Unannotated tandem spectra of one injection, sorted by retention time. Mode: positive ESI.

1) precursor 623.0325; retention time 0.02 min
m/e: 269.9347 287.9492 289.9443 290.9253 291.9374 311.9460 329.9529 331.9524 333.9468 349.9711 351.9579 353.9571 373.9591 393.9679 395.9623 413.9732 415.9722 455.9894 457.9848 475.9965 477.9896 478.9839 540.0076 541.0096 558.0187 559.0146 623.0328
INTENSITY: 40 49 76 45 49 40 39 134 40 41 81 55 45 200 46 130 145 202 70 251 389 48 1000 135 326 38 993

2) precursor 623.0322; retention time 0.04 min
m/e: 248.9789 269.9354 287.9479 289.9425 290.9259 291.9399 292.9235 329.9593 331.9508 333.9449 351.9577 353.9506 373.9651 393.9707 395.9675 411.9821 413.9763 415.9715 455.9853 457.9830 475.9919 477.9858 478.9784 540.0078 541.0027 558.0192 559.0223 623.0328
INTENSITY: 40 40 53 85 48 44 38 41 135 44 77 57 55 205 44 36 145 159 179 83 221 364 44 1000 95 364 43 869

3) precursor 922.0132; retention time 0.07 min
m/e: 301.1224 789.9605 922.0103
INTENSITY: 53 55 1000

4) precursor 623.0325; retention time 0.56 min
m/e: 125.9910 247.9298 287.9397 289.9456 290.9236 291.9380 311.9542 331.9530 333.9462 349.9608 351.9560 352.9439 353.9426 373.9695 393.9685 395.9668 413.9754 415.9739 455.9834 457.9814 475.9946 477.9881 478.9875 540.0051 541.0116 558.0158 559.0187 623.0322
INTENSITY: 46 46 45 108 47 65 44 140 54 45 135 53 47 44 290 68 182 130 258 80 297 417 63 1000 158 444 58 984

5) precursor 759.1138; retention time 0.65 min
m/e: 103.0526 121.0634 122.0657 138.0889 139.1058 167.0479 187.1032 239.0906 253.0335 340.1405 359.0258 415.9657 535.1030 539.9457 540.0093 621.8540 622.0285 622.1791 622.8664 623.0190 623.9282 624.0448 626.2313
INTENSITY: 20 432 36 76 34 23 21 52 22 23 27 21 21 21 72 41 1000 29 24 115 32 23 23

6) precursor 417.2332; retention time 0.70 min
m/e: 112.0747 114.0664 116.0685 152.0465 157.0970 173.0941 173.1256 181.1022 185.0928 187.1453 188.0764 197.1287 199.1040 201.0954 201.1263 202.0761 215.1343 217.0662 217.1177 218.1242 227.0931 231.0680 240.1455 270.0883 275.0875 296.1362 304.1096 352.1242
INTENSITY: 85 113 170 74 138 119 79 66 101 90 175 86 189 73 109 68 115 92 1000 142 79 78 72 100 76 89 73 71

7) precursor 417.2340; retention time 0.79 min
m/e: 110.0948 114.0592 120.0727 125.1008 130.0513 130.0833 147.1152 157.0723 157.0966 164.0364 168.0835 183.1147 185.0891 188.0684 188.0989 198.0752 199.1046 201.1224 205.0922 211.1067 215.1363 217.0538 217.0819 217.1165 218.0914 218.1202 227.1019 415.2181
INTENSITY: 59 70 62 65 71 85 61 68 65 61 67 77 158 128 62 75 99 63 98 64 104 99 83 1000 71 198 73 73

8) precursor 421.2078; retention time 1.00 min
m/e: 116.0653 119.0745 120.0818 121.0671 121.0875 129.1028 136.0461 143.1162 159.0808 159.1036 167.0867 173.1241 176.0936 188.0669 191.1217 195.1098 196.1011 203.1047 204.1037 215.1293 219.1108 227.0811 229.0228 249.1648 251.0979 258.1399 295.1049 361.1803
INTENSITY: 60 69 539 55 60 53 54 55 57 55 52 74 94 85 93 289 53 1000 108 54 69 69 54 95 69 54 53 58

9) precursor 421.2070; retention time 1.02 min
m/e: 103.0504 116.0737 120.0807 124.0897 130.0477 133.1034 136.0474 141.1044 149.0742 160.1104 175.0976 181.1102 188.0661 189.1187 191.1148 195.0735 195.1102 201.1318 202.1018 203.1050 204.1049 205.0977 215.1396 218.0835 220.1191 260.0464 262.1145 271.1046
INTENSITY: 57 77 416 57 90 54 51 99 81 81 104 55 181 65 178 54 225 70 62 1000 93 73 62 75 57 52 52 53

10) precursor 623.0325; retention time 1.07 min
m/e: 267.9403 269.9385 287.9464 289.9427 290.9305 291.9407 309.9513 311.9455 329.9549 331.9541 333.9497 351.9605 352.9409 353.9580 373.9662 393.9714 413.9773 415.9686 455.9904 457.9816 475.9945 477.9875 478.9844 540.0060 541.0065 558.0166 559.0145 623.0325
INTENSITY: 34 53 45 80 48 42 34 33 34 134 62 104 39 52 41 237 156 124 210 69 241 413 55 1000 136 334 33 945

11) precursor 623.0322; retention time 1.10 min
m/e: 125.9908 269.9391 287.9466 289.9422 290.9310 291.9387 311.9464 329.9576 331.9507 351.9600 353.9564 373.9631 391.9729 393.9689 395.9685 413.9761 415.9725 455.9873 457.9799 475.9935 477.9881 478.9902 494.0036 540.0051 541.0109 558.0171 559.0259 623.0334
INTENSITY: 38 51 47 70 47 58 37 41 102 89 55 55 40 227 53 173 133 221 53 238 371 57 47 1000 109 326 36 872

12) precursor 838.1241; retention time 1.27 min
m/e: 144.0812 145.0862 173.1022 174.1001 185.0266 217.0983 218.0938 219.0986 221.1002 227.1462 413.1487 466.1986 539.9909 621.8496 622.0311 623.0267 624.0395
INTENSITY: 250 70 34 21 22 387 365 34 21 22 22 21 34 33 1000 145 29

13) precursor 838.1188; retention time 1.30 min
m/e: 144.0792 145.0861 171.0927 217.0965 218.0398 218.0933 219.0971 239.0848 539.9976 621.8345 621.9233 622.0292 623.0382 624.0203
INTENSITY: 368 63 24 338 26 209 75 23 80 25 111 1000 180 39

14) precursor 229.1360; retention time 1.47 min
m/e: 95.0840 97.0275 98.0586 102.0562 128.0479 130.0080 138.0607 139.1246 141.1005 143.0708 144.0826 156.0902 157.0616 158.0704 158.0956 167.0621 168.0750 170.0504 183.1081 184.1147 185.0734 185.1059 186.1075 197.1062 211.1328 214.0824 227.1436 227.1742
INTENSITY: 75 99 75 97 95 75 72 214 176 91 125 88 195 68 421 66 90 69 95 82 77 1000 216 93 70 71 181 385

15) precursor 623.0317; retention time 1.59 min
m/e: 125.9900 204.9719 247.9357 269.9364 287.9482 289.9395 291.9381 329.9579 331.9546 333.9485 351.9572 352.9466 353.9537 373.9617 393.9685 411.9812 413.9744 415.9728 455.9865 457.9838 475.9950 477.9893 478.9915 540.0060 541.0065 558.0170 559.0266 623.0316
INTENSITY: 35 44 36 50 41 70 37 38 112 42 91 40 52 36 215 36 148 147 231 67 211 358 48 1000 111 311 40 956

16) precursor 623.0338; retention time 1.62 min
m/e: 125.9911 204.9720 269.9373 287.9444 289.9424 290.9266 309.9513 329.9550 331.9513 333.9504 351.9570 353.9544 373.9612 391.9749 393.9691 395.9695 413.9780 415.9721 455.9871 457.9839 475.9917 477.9883 478.9862 540.0060 541.0125 558.0158 559.0150 623.0329
INTENSITY: 45 38 55 59 77 55 35 39 143 38 74 49 43 39 215 50 168 143 220 55 263 371 46 1000 128 315 41 842

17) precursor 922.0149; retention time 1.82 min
m/e: 145.9880 239.1015 276.0866 315.1814 315.9081 378.0641 922.0181
INTENSITY: 53 60 50 49 50 53 1000

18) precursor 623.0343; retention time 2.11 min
m/e: 125.9916 269.9365 287.9494 289.9442 290.9274 291.9404 292.9239 329.9581 331.9550 351.9587 353.9529 373.9659 391.9751 393.9694 395.9661 413.9751 415.9720 416.9558 455.9878 457.9836 475.9904 477.9895 478.9795 540.0075 541.0069 558.0156 559.0245 623.0335
INTENSITY: 41 37 50 68 34 52 34 46 138 96 57 48 35 265 55 173 152 34 213 69 217 364 52 1000 121 313 40 922

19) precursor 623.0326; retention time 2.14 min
m/e: 245.9373 269.9372 287.9481 289.9424 290.9284 311.9466 329.9578 331.9531 333.9469 351.9573 353.9593 373.9633 393.9698 394.9726 395.9692 413.9762 415.9718 455.9851 457.9865 475.9961 477.9901 478.9829 494.0051 540.0071 541.0078 558.0184 559.0145 623.0319
INTENSITY: 42 47 70 96 45 39 44 140 50 54 52 56 229 45 50 162 159 194 69 248 382 43 37 1000 121 301 42 878

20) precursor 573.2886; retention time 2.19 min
m/e: 112.0467 141.0652 159.0690 167.0291 170.0371 173.1271 183.1045 185.0885 187.0681 187.1433 198.0844 199.0917 208.1013 213.0578 215.0952 216.0783 216.0960 227.0992 229.1164 229.1530 230.0700 230.1557 246.1043 274.0711 274.0960 284.1152 299.1422 317.1483
INTENSITY: 39 80 48 49 61 42 44 51 86 48 246 45 58 46 52 39 46 50 190 1000 42 107 51 40 48 48 42 91

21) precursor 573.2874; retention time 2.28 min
m/e: 102.0558 113.0695 131.0786 141.0658 145.0601 155.0472 159.0793 170.0513 173.1268 181.0964 183.1421 185.0488 187.0730 198.0840 199.0879 201.1167 209.0793 216.0993 227.0975 229.1537 230.1517 231.1585 238.1161 256.0818 274.1022 317.1456 327.1268 345.1416
INTENSITY: 23 25 25 81 28 23 70 22 32 30 32 24 143 181 40 27 26 75 28 1000 109 40 31 26 61 48 22 58

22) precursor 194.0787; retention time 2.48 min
m/e: 96.0725 98.0850 107.0486 116.0646 120.0501 121.0708 130.0691 135.0470 135.0930 137.0568 138.1343 142.0701 146.0616 149.1094 150.0925 168.0736 177.1105 186.1078 192.1586
INTENSITY: 162 177 1000 174 169 182 169 375 174 191 196 298 191 308 225 399 247 162 194

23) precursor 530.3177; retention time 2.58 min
m/e: 116.0688 120.0669 129.0973 130.0469 157.0986 171.0719 185.0949 199.0659 199.1038 199.1793 200.1862 201.1232 211.1096 213.1141 215.1371 216.0974 217.1168 218.1184 227.1722 229.1196 253.1391 286.1370 287.1440 289.1202 304.1438 305.1479 314.1994 315.1952
INTENSITY: 44 49 29 37 165 34 208 38 84 327 55 75 34 29 116 95 1000 90 138 103 29 109 34 30 159 56 54 30

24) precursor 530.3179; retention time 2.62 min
m/e: 116.0699 130.0678 157.0965 159.0782 167.0818 185.0928 186.0979 187.1409 198.0929 199.1080 199.1809 200.1785 201.1286 203.1006 215.1361 216.0926 217.1165 218.1203 227.1756 228.1234 229.1201 254.1049 277.1108 279.0966 286.1377 296.2017 301.0732 304.1474
INTENSITY: 29 46 183 29 39 185 33 46 30 75 283 32 52 32 41 51 1000 100 212 32 40 37 39 35 202 31 45 268

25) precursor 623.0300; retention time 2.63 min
m/e: 125.9900 245.1112 269.9376 289.9403 290.9274 291.9393 292.9241 311.9448 329.9544 331.9540 333.9512 349.9669 351.9601 353.9491 373.9583 393.9675 395.9679 413.9750 415.9731 455.9843 457.9820 475.9936 477.9854 478.9850 540.0063 541.0103 558.0200 623.0316
INTENSITY: 66 91 58 91 52 44 43 54 52 157 52 43 104 54 39 211 46 145 146 191 98 245 412 58 1000 102 345 980

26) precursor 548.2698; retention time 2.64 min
m/e: 120.0803 127.0845 148.0547 155.0793 157.0788 183.1159 185.0557 203.0679 203.0970 205.0961 215.0760 219.1174 219.1497 220.1467 227.0969 231.0994 245.1133 246.1201 247.1374 256.1310 274.1436 284.1221 285.1163 302.1325 303.1316 304.1494 449.2014 459.1747
INTENSITY: 279 206 63 326 37 34 59 36 32 62 38 55 260 35 40 31 1000 127 51 61 49 92 73 519 76 48 65 36

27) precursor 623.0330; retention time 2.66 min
m/e: 125.9905 245.1139 269.9376 287.9435 289.9425 290.9300 291.9308 329.9581 331.9547 333.9465 351.9610 353.9600 354.9420 373.9631 393.9664 395.9655 413.9742 415.9697 455.9882 457.9850 475.9949 477.9870 478.9843 540.0049 541.0078 558.0153 559.0201 623.0313
INTENSITY: 46 159 43 40 75 47 41 42 136 52 79 62 43 40 255 54 151 131 234 58 214 423 42 1000 106 340 53 932

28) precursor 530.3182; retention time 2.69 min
m/e: 157.0979 159.0895 167.0812 173.1292 185.0918 186.0945 199.0740 199.1080 199.1811 200.1810 201.1182 215.1434 217.1172 218.1227 227.1737 228.1336 228.1675 257.1047 269.1352 286.1380 287.1471 304.1469 305.1518 314.2026 399.2222
INTENSITY: 203 26 33 22 226 32 20 102 360 35 78 36 1000 138 163 25 26 23 24 146 31 176 54 37 21

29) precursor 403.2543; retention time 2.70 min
m/e: 120.0786 132.1003 136.0564 143.1159 145.0891 152.1132 155.1163 169.1334 171.1049 172.1192 173.1309 187.1419 189.1149 197.1035 197.1371 201.1249 211.1358 215.1369 219.1349 233.1462 234.1586 243.1340 244.1466 258.0685 259.1158 272.1584 282.1230 314.1933
INTENSITY: 88 365 257 1000 101 119 85 221 229 103 260 504 91 108 168 247 211 326 106 487 97 153 94 89 117 102 122 142

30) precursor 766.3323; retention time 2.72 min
m/e: 155.0813 191.0846 201.1216 203.0639 219.0790 220.0832 259.1521 270.1040 316.0959 318.0888 334.1022 340.1108 399.1068 403.1060 410.1244 421.1349 427.1125 431.1593 454.1445 472.1618 500.1501 518.1545 536.1683 537.1724 538.1568 631.2202 649.2454 748.3316
INTENSITY: 244 761 173 170 871 217 125 164 131 279 614 122 151 122 129 282 132 162 223 366 166 246 1000 206 217 165 341 161

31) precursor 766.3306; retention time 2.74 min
m/e: 155.0847 191.0827 203.0706 219.0793 220.0796 229.1241 242.0817 270.1035 300.0729 316.0917 318.0918 334.1068 403.1331 421.0969 421.1327 431.1751 447.1701 454.1592 472.1682 473.1670 490.1646 518.1451 519.1593 536.1603 585.2466 621.2500 649.2563 748.2918
INTENSITY: 110 250 114 1000 147 141 114 147 205 151 323 526 192 141 180 149 112 108 181 152 135 192 109 451 113 160 324 157

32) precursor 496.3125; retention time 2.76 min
m/e: 116.0699 129.1005 136.0744 143.1164 147.0782 155.1202 156.0760 157.0942 166.0833 169.0947 169.1350 171.1124 185.0875 187.1056 211.1395 212.0894 213.1220 214.1286 215.1409 216.1370 240.1127 241.0815 261.1371 269.1615 281.0877 351.1676 439.2547 467.2681
INTENSITY: 109 88 52 196 29 26 29 36 24 52 34 100 51 30 37 33 1000 130 168 30 28 32 27 29 24 28 29 30

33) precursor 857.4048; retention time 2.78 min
m/e: 126.0524 167.1183 191.1233 195.1166 219.1118 259.0960 298.1389 316.1660 363.1974 385.2162 395.1881 413.2144 445.1905 492.2448 542.2461 543.2496 544.2481 639.1571 639.2977 640.3029 641.3019 642.3157 857.4108
INTENSITY: 39 39 29 52 38 23 28 45 29 21 23 40 74 46 297 62 30 38 1000 294 57 21 41

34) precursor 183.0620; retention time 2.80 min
m/e: 95.0574 110.0549 111.0823 112.0858 113.0857 113.9615 115.0085 115.0518 124.0507 125.0517 126.0650 128.0581 138.0651 139.0733 140.0353 140.0781 142.0663 152.0831 154.1383 156.0910 157.0645 167.0618 168.0685
INTENSITY: 29 45 40 93 28 38 36 174 883 64 50 29 47 1000 36 181 89 61 32 33 28 47 86

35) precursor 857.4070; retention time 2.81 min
m/e: 126.0517 167.1181 195.1128 219.1110 259.0914 298.1378 316.1638 363.2051 385.2227 395.1967 413.2122 414.2141 445.1632 445.1991 446.1999 492.2432 542.2464 543.2492 544.2623 639.1703 639.2976 640.1939 640.2991 641.3080 857.4006
INTENSITY: 29 31 54 39 29 30 41 39 22 30 33 20 35 96 26 27 280 75 21 57 1000 24 353 59 61

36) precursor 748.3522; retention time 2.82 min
m/e: 127.0830 148.0601 155.0820 199.1056 201.0862 219.0997 219.1460 227.0981 256.1291 266.1160 284.1213 285.1244 298.1331 299.1451 304.1559 327.1686 355.1581 356.1656 427.1844 445.1893 484.1987 502.2138 503.2156 530.2572 601.2944 602.3021 649.2823 748.3505
INTENSITY: 168 115 385 185 185 169 248 441 174 115 781 165 230 134 105 120 521 115 161 894 129 1000 206 123 202 117 149 442

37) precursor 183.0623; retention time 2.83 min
m/e: 95.0510 97.0101 109.0697 110.0725 112.0883 115.0505 116.0635 124.0500 125.0549 126.0650 127.0657 128.0624 139.0745 140.0473 140.0768 141.0559 142.0631 143.0713 147.0785 148.1199 148.9536 152.0883 156.0681 157.0727 167.0503 168.0679 169.0638
INTENSITY: 100 87 83 80 77 404 103 768 259 180 78 132 1000 307 171 142 180 84 77 92 85 95 114 86 140 349 94

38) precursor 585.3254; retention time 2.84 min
m/e: 120.0769 169.1087 169.1326 171.1148 175.1084 185.0937 186.0892 187.0991 187.1442 197.1292 200.1426 213.1220 215.1384 216.1434 227.1056 229.1137 254.1131 254.1490 255.1150 256.1246 258.1306 259.1441 272.1291 284.1193 298.1758 311.1065 328.1617 343.1945
INTENSITY: 100 53 284 55 53 55 55 63 87 145 48 394 1000 110 50 69 264 49 100 49 81 48 146 74 49 51 61 90

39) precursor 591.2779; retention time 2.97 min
m/e: 102.0544 114.0655 120.0786 129.0658 129.0982 130.0671 132.0816 159.0900 169.0638 170.0580 173.1313 175.1086 187.0850 201.0934 212.1045 215.1372 217.1295 242.1155 242.1486 260.1379 261.1243 261.1472 262.1491 286.1432 288.1310 289.0955 289.1281 300.1138
INTENSITY: 122 136 208 276 164 141 132 377 143 139 145 141 350 178 145 222 167 151 118 1000 202 149 130 226 488 143 265 147

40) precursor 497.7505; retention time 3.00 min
m/e: 110.0710 116.0707 143.1176 155.0862 156.0750 159.0708 159.0936 171.1103 173.0900 183.1538 187.1107 189.0823 197.1294 199.1072 203.0997 204.1068 211.1405 213.1238 214.1669 215.1395 228.1018 229.1509 243.1453 249.1168 261.1265 286.1446 323.1818 399.2210
INTENSITY: 62 113 83 115 50 62 73 124 62 56 57 84 76 56 425 90 54 1000 66 90 58 341 56 80 62 63 90 52

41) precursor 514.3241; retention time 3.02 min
m/e: 169.1326 173.1297 183.1119 197.1240 201.1227 215.1384 216.1424 217.1504 282.1800 314.2055
INTENSITY: 45 84 252 28 107 1000 109 23 44 23

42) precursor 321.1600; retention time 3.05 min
m/e: 103.0520 120.0822 121.0635 122.0688 135.0602 136.0768 156.0788 175.1273 181.0967 182.0989 186.0816 188.0662 201.0461 201.1015 202.1044 203.1180 204.1237 207.0993 208.0941 209.1067 214.1000 222.0994 223.1034 225.0781 226.0447 253.1298 319.1534 321.1583
INTENSITY: 44 43 491 56 20 22 32 29 21 20 22 21 33 1000 160 210 24 29 36 43 22 173 42 20 22 21 29 326

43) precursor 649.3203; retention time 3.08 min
m/e: 101.0666 129.0653 129.1018 159.0911 160.0764 187.0786 187.1109 187.1429 188.1506 197.1303 199.1057 201.1250 215.1386 216.1385 245.1033 260.1392 261.1440 270.1252 288.1303 289.1313 298.1750 316.1851 317.0502 317.1140 317.1946 334.1383 428.1312 435.1910
INTENSITY: 100 153 131 264 115 171 217 818 140 87 100 106 739 102 112 1000 237 170 705 87 210 219 114 521 90 464 91 263

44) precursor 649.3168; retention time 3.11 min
m/e: 129.0629 132.0821 159.0898 173.0949 185.0742 187.0845 187.1424 199.1142 212.1021 215.1392 217.1052 227.1033 229.1092 260.1357 261.1420 272.1567 288.1288 298.1746 306.1519 316.1841 317.1190 318.1198 334.1456 335.1479 381.2104 435.1890 440.2885 484.2489
INTENSITY: 186 181 472 107 114 399 1000 134 142 726 114 187 108 713 185 110 462 191 113 341 526 133 287 178 121 150 246 112

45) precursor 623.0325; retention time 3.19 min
m/e: 267.9433 269.9380 287.9495 289.9438 290.9263 291.9351 329.9574 331.9544 333.9557 351.9552 353.9546 373.9671 393.9709 413.9738 415.9713 416.9585 455.9875 457.9809 475.9918 477.9879 540.0045 541.0087 558.0185 559.0200 623.0302
INTENSITY: 32 33 39 53 47 32 40 109 38 82 41 51 194 110 127 34 175 47 191 323 1000 132 288 38 931

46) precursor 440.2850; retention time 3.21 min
m/e: 110.0687 116.0682 120.0835 126.0536 129.1020 136.0746 143.1210 156.0786 178.0896 183.1481 184.0727 185.1625 199.1806 200.1823 211.1450 213.1581 215.1394 216.1364 223.1537 226.1546 227.1721 228.1782 229.1492 235.1082 237.1308 246.1860 254.1529 343.2389
INTENSITY: 125 241 61 63 297 73 56 73 71 247 86 159 1000 96 130 63 290 61 59 87 367 87 176 63 61 84 61 105

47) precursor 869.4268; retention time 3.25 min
m/e: 155.0756 199.1083 217.0829 227.1044 229.1542 230.1593 245.0700 256.1309 268.1602 284.1214 285.1324 328.1486 342.1246 369.1748 370.1601 397.2061 398.2144 399.1526 415.1846 437.2357 455.2406 494.2491 499.1583 512.2739 513.2702 625.3552 641.2764 642.2790
INTENSITY: 73 83 90 240 1000 89 183 88 57 247 88 57 54 68 68 116 80 51 186 68 162 70 51 195 73 82 141 60

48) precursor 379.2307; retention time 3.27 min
m/e: 120.0524 120.0801 129.1048 136.0788 169.1360 175.1179 176.1113 183.1147 185.0959 185.1610 197.1293 201.1210 202.1135 215.1391 219.1500 221.0901 221.1300 223.1517 227.1138 233.1583 233.1708 244.1274 253.1625 266.1505 279.1670 312.1674 326.1765 342.2284
INTENSITY: 118 1000 122 120 227 171 166 203 191 328 274 142 136 867 306 173 266 171 476 122 127 214 121 116 289 126 141 124

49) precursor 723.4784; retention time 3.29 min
m/e: 126.0514 129.1018 143.1118 167.1184 171.1126 183.1503 195.1095 203.1016 211.1459 213.1252 226.1517 227.1114 229.1512 246.1694 284.1545 284.2036 323.2060 324.2109 338.2153 341.2115 343.2328 344.2318 381.2577 440.2857 441.2874 442.3067 553.3658 723.4745
INTENSITY: 29 62 32 27 96 21 29 33 26 22 102 27 31 32 21 61 119 39 21 33 131 32 32 1000 252 50 54 239

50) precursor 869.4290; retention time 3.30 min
m/e: 132.1032 155.0812 199.1090 227.1031 229.1534 230.1592 245.0739 284.1215 342.1316 358.1583 369.2099 370.2198 381.1781 397.2072 398.2208 399.1559 415.1778 455.2478 494.2384 512.2244 512.2675 513.2687 613.2822 623.2649 625.3522 641.2397 641.2844 869.4327
INTENSITY: 46 115 63 282 1000 255 147 350 51 61 68 53 46 179 48 49 70 270 93 85 236 48 52 61 113 111 218 149

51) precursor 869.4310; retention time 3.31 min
m/e: 155.0786 199.1066 217.0846 227.1030 228.1062 229.1539 230.1601 245.0749 256.1300 284.1232 285.1142 328.1525 358.1508 369.2181 397.2102 398.2079 399.1605 415.1797 416.1814 437.2404 455.2509 494.2354 512.2722 513.2697 625.3579 641.2780 642.2819 869.4304
INTENSITY: 98 98 67 221 48 1000 81 191 84 269 64 50 65 75 163 45 48 108 48 58 206 65 174 70 79 149 95 92

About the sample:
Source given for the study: animalia
MS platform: maXis
Preparation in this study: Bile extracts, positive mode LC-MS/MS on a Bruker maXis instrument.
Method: positive mode LC-MS/MS, maXis
Material: bile
Dataset: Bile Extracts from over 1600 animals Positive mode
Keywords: Bile Acids, Animals, Bile Salts
MassIVE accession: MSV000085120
